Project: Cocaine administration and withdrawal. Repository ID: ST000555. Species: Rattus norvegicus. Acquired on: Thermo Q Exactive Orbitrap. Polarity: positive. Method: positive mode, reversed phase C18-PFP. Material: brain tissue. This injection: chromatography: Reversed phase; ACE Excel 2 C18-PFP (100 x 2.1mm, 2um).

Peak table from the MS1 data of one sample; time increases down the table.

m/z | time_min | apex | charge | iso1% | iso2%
200.2 | 1.76 | 2.9e4 | - | - | -
290.1 | 1.78 | 8.4e4 | 1 | 17 | -
458.0 | 1.79 | 4.4e4 | - | - | -
222.1 | 1.79 | 3.3e4 | - | - | -
333.2 | 1.79 | 3.7e4 | - | - | -
114.2 | 1.81 | 1.1e5 | - | - | -
185.2 | 1.81 | 7.4e4 | - | - | -
279.1 | 1.81 | 5.4e4 | - | - | -
104.2 | 1.81 | 3.1e4 | - | - | -
385.4 | 1.81 | 3.1e4 | - | - | -
257.0 | 1.81 | 6.9e4 | - | - | -
384.8 | 1.81 | 5.5e4 | - | - | -
161.1 | 1.81 | 3.5e4 | - | - | -
239.1 | 1.82 | 6.7e4 | 1 | 16 | -
543.9 | 1.82 | 3.2e4 | - | - | -
218.1 | 1.83 | 5.3e4 | - | - | -
452.1 | 1.83 | 3.6e4 | - | - | -
235.1 | 1.83 | 3.2e4 | - | - | -
83.0 | 1.83 | 2.7e4 | - | - | -
317.1 | 1.83 | 2.6e4 | - | - | -
144.3 | 1.83 | 6.5e4 | - | - | -
234.0 | 1.83 | 6.1e4 | - | - | -
128.3 | 1.83 | 5.7e4 | - | - | -
341.8 | 1.83 | 5.7e4 | - | - | -
287.0 | 1.83 | 4.6e4 | - | - | -
171.1 | 1.83 | 4.0e4 | - | - | -
390.0 | 1.83 | 3.3e4 | - | - | -
305.0 | 1.83 | 3.2e4 | - | - | -
336.9 | 1.85 | 6.6e4 | - | - | -
243.2 | 1.85 | 4.0e4 | - | - | -
907.6 | 1.85 | 4.8e4 | - | - | -
227.0 | 1.85 | 4.0e4 | - | - | -
713.8 | 1.85 | 3.8e4 | 1 | 72 | -
309.4 | 1.85 | 3.7e4 | - | - | -
660.7 | 1.85 | 3.7e4 | - | - | -
246.3 | 1.85 | 3.4e4 | - | - | -
255.0 | 1.85 | 3.2e4 | - | - | -
226.0 | 1.86 | 9.1e4 | - | - | -
415.8 | 1.86 | 8.8e4 | 1 | 19 | -
333.8 | 1.86 | 5.9e4 | 1 | 34 | -
